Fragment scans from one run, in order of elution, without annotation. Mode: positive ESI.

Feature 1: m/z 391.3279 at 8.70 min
strong (>30%): 179.143
medium (5-30%): 389.250 109.067 125.102 333.197 180.141 348.252 144.950 109.102 149.022 163.072 105.072 107.080 119.083 223.099 177.126 302.776 356.114

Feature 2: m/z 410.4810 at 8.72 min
strong (>30%): 214.250 408.354 271.323 130.161 390.928 203.109 197.070 121.063 343.145 344.167 237.112 109.104 360.673 264.139 135.125 152.154 355.247 130.052

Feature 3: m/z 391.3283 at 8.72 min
strong (>30%): 179.143
medium (5-30%): 389.252 123.080 149.024 171.114 109.102 359.287 149.099 271.140 348.236 373.316 261.178 287.133 124.088 263.170 302.939 137.095 147.115

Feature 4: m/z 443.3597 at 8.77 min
strong (>30%): 191.098 69.903 263.118 184.068 400.198 291.197 347.280 128.949 233.196 289.139 440.265 441.351 149.103 329.202 290.094 422.405 231.064 319.222

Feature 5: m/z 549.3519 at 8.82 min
strong (>30%): 123.079 433.252 275.166 547.416 547.383 226.082 139.084 258.084 296.330 383.167 231.213 322.231 445.358 199.104 437.222 191.109 489.320 348.230

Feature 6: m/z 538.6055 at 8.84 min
strong (>30%): 536.614 536.577 495.258 496.262 497.285 256.259 536.679
medium (5-30%): 535.351 520.578 137.099 237.118 475.292 99.078 163.075 267.127 285.304 443.315 201.162

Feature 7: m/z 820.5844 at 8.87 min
strong (>30%): 226.956 482.537 820.579 186.121 354.205 261.104 521.208 117.093 205.159 268.949 613.307 484.023 558.423 184.080 64.082 149.052 215.159 398.329

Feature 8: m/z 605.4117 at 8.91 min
strong (>30%): 603.456 517.334 104.110 337.223 603.509 215.156 455.376 194.125 519.573 327.316 275.129 280.887 371.231 467.350 527.447 119.092 162.105 205.084

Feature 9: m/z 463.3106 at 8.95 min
strong (>30%): 461.360 461.324 461.279 159.116 209.155 235.096 306.203 183.062 224.110 393.256 444.358 165.088 321.205 233.101 319.293 422.310 123.040 153.059

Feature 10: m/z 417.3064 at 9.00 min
strong (>30%): 193.079 385.276 116.060 152.115 297.178 332.755 125.060 209.147 163.146 205.077 346.153 399.264 112.991 360.292 249.149 139.036 291.238 98.975

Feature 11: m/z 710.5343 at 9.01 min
strong (>30%): 367.320 365.301 260.236 184.074 368.322 366.306
medium (5-30%): 530.454 252.235 494.435 243.211 512.448 348.289 261.247 278.237 483.533 244.209 365.242 466.435

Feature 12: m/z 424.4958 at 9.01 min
strong (>30%): 235.167 220.931 123.118 153.091 95.037 109.101 382.315 167.107 177.096 175.110 214.249 255.116 324.957 111.120 296.044 317.149 200.235 333.122

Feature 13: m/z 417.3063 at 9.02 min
strong (>30%): 415.259 331.257 207.108 252.120 125.008 385.301 84.057 165.055 149.021 363.288 193.084 405.211 150.087 417.301 131.089 386.263 177.093 221.117

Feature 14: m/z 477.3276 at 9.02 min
strong (>30%): 365.189 475.313 366.195 253.070 475.364 194.939 458.844 96.090 109.107 194.098 474.364 475.425 121.103 275.173 329.282 474.411 270.973 305.125

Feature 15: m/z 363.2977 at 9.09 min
strong (>30%): 179.144 121.102
medium (5-30%): 361.271 180.145 123.083 307.231 121.070 184.109 170.149 294.132 111.084 248.188 199.169 258.234 193.160 295.226 361.161 158.970

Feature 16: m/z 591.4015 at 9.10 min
strong (>30%): 589.425 482.526 209.121 589.465 589.373 96.923 363.297 155.075 379.242 479.254 431.237 184.071 215.068 367.322 503.347 233.081 291.231 531.460

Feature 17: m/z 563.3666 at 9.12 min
strong (>30%): 563.364 197.081 168.081 560.389 561.396 451.228 449.272 226.952 448.262
medium (5-30%): 503.337 452.224 501.374 198.082 179.070 215.127 240.094 279.090 282.313

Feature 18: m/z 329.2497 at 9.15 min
strong (>30%): 233.093 111.118 123.078 256.873 135.109 259.140 107.087 226.222 62.897 216.109 93.072 243.138 97.066 163.148 283.153 205.159 315.111 299.964

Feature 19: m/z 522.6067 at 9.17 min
strong (>30%): 270.318 465.517 464.516 107.091 128.116 251.132 211.167 466.524 194.095 143.111 151.145 488.328 137.055 330.312 135.116 109.104 179.067 195.139

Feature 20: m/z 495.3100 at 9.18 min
strong (>30%): 226.954 405.242 107.089 379.242 265.098 197.154 441.297 180.179 345.161 435.321 324.786 149.055 359.129 336.220 135.109 224.925 157.094 477.142

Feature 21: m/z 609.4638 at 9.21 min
strong (>30%): 333.242 609.458 607.292 159.118 334.241 135.119 149.133
medium (5-30%): 547.270 592.440 161.132 525.354 109.101 495.294 517.408 121.101 311.264 163.158 307.224

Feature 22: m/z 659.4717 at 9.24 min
strong (>30%): 534.485 292.148 338.344 360.323 657.519 657.485 465.330 598.413 599.430 377.357 204.999 246.147 600.434 325.173 289.136 535.492 171.087 323.113

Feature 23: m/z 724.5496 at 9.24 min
strong (>30%): 391.282 274.251 257.222 508.447
medium (5-30%): 245.223 252.233 482.524 526.462 392.285 276.240 722.556 413.259 366.305 545.482 359.189 659.463 669.567 165.165

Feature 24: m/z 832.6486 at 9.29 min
strong (>30%): 495.300 496.304
medium (5-30%): 438.502 439.510 497.294 360.321
weak (<5%): 118.996 413.291 499.205 281.147

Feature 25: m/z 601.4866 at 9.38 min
strong (>30%): 599.457 165.124 247.173 375.318 77.078 236.992 433.281 534.481 265.983 274.189 527.336
medium (5-30%): 193.089 348.250 429.382 153.083 319.217 263.128 293.167

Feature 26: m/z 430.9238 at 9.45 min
strong (>30%): 226.952 429.321 158.965
medium (5-30%): 429.232 138.026 397.242 203.112 237.060 400.234 331.192 209.153 328.055 319.191 361.207 123.042 126.088 265.147 346.253

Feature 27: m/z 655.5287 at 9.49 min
strong (>30%): 530.489 512.480 531.489 274.257
medium (5-30%): 532.516 334.315 599.439 107.095 95.088 653.427 403.324 653.478 532.480 123.118 257.232 652.561 512.522 148.111

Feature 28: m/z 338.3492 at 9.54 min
strong (>30%): 135.116 95.085 121.100 149.134 156.173 208.098 119.084 221.864 123.118 195.089 97.103 150.138 175.139 279.126 111.122 136.118 114.089 265.254

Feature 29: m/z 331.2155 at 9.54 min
strong (>30%): 161.098 240.267 144.094 301.182 275.147 313.195 107.075 132.987 147.142 126.034 329.200 257.135 162.065 329.235

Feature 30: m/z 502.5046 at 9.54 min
strong (>30%): 502.498 500.523 160.969 165.094 107.089 283.027 405.235 201.143 255.141
medium (5-30%): 159.966 286.307 299.120 331.203 162.065 111.120 177.088 193.051 226.962

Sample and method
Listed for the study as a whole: Acropora, Porites
MS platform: maXis
Study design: Coral holobionts on remote reef islands were sampled along transects across the interface with competing algae or other corals. Samples A to E run from coral, through the interaction zone, into the competitor. The study tests how self versus non-self interactions change the coral metabolome.
Run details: method: maXis qTOF positive mode; material: coral or algae tissue disc; extract: 70% methanol; transect sample: D; setting: Vostok island
Study: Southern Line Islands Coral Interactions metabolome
